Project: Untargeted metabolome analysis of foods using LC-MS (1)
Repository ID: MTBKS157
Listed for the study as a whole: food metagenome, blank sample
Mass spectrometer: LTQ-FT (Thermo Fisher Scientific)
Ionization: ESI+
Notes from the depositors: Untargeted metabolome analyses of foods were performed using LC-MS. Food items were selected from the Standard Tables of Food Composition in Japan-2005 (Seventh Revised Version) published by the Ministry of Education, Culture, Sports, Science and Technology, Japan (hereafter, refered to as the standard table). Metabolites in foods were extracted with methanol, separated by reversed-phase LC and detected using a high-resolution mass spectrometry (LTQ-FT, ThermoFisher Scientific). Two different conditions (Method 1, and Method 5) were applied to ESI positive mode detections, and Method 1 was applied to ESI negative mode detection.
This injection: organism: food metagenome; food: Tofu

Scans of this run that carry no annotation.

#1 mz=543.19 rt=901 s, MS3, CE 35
```
153.139 | 1.00
163.420 | 0.51
```

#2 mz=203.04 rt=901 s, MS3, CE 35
```
113.242 | 1.00
```

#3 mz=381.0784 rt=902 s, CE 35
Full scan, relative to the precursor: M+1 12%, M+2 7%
```
201.017 | 0.62
219.013 | 1.00
249.825 | 0.05
275.315 | 0.07
291.213 | 0.07
309.268 | 0.05
319.175 | 0.08
335.136 | 0.05
337.342 | 0.17
359.267 | 0.05
362.045 | 0.11
362.952 | 0.26
371.437 | 0.26
372.253 | 0.09
```

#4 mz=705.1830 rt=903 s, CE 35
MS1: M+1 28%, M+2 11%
```
543.159 | 1.00
```

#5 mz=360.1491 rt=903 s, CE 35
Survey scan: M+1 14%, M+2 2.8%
```
258.825 | 0.03
288.971 | 0.15
306.884 | 0.06
316.229 | 0.03
324.779 | 1.00
342.125 | 0.09
342.940 | 0.67
```

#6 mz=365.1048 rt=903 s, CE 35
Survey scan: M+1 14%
```
184.973 | 0.61
203.046 | 1.00
346.927 | 0.08
```

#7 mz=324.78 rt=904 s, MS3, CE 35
```
185.327 | 1.00
```

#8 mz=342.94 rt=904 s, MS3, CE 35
```
116.269 | 0.51
201.457 | 1.00
325.188 | 0.51
```

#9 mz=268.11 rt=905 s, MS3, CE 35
```
212.071 | 1.00
252.202 | 0.10
```

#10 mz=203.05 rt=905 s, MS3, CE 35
```
113.027 | 1.00
143.105 | 0.55
```

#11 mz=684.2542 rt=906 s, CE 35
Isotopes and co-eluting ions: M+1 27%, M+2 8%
```
307.193 | 0.07
324.935 | 0.42
341.325 | 0.11
342.651 | 0.07
379.090 | 0.07
429.046 | 0.10
485.821 | 0.07
486.885 | 1.00
491.258 | 0.05
504.371 | 0.50
505.021 | 0.85
573.177 | 0.14
639.677 | 0.08
666.613 | 0.10
```

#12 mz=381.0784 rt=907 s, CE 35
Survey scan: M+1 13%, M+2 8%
```
201.017 | 1.00
218.964 | 0.62
258.109 | 0.04
275.166 | 0.03
277.265 | 0.03
281.136 | 0.08
284.958 | 0.03
334.896 | 0.02
336.280 | 0.07
337.138 | 0.18
357.287 | 0.03
363.014 | 0.43
363.726 | 0.07
371.934 | 0.23
```
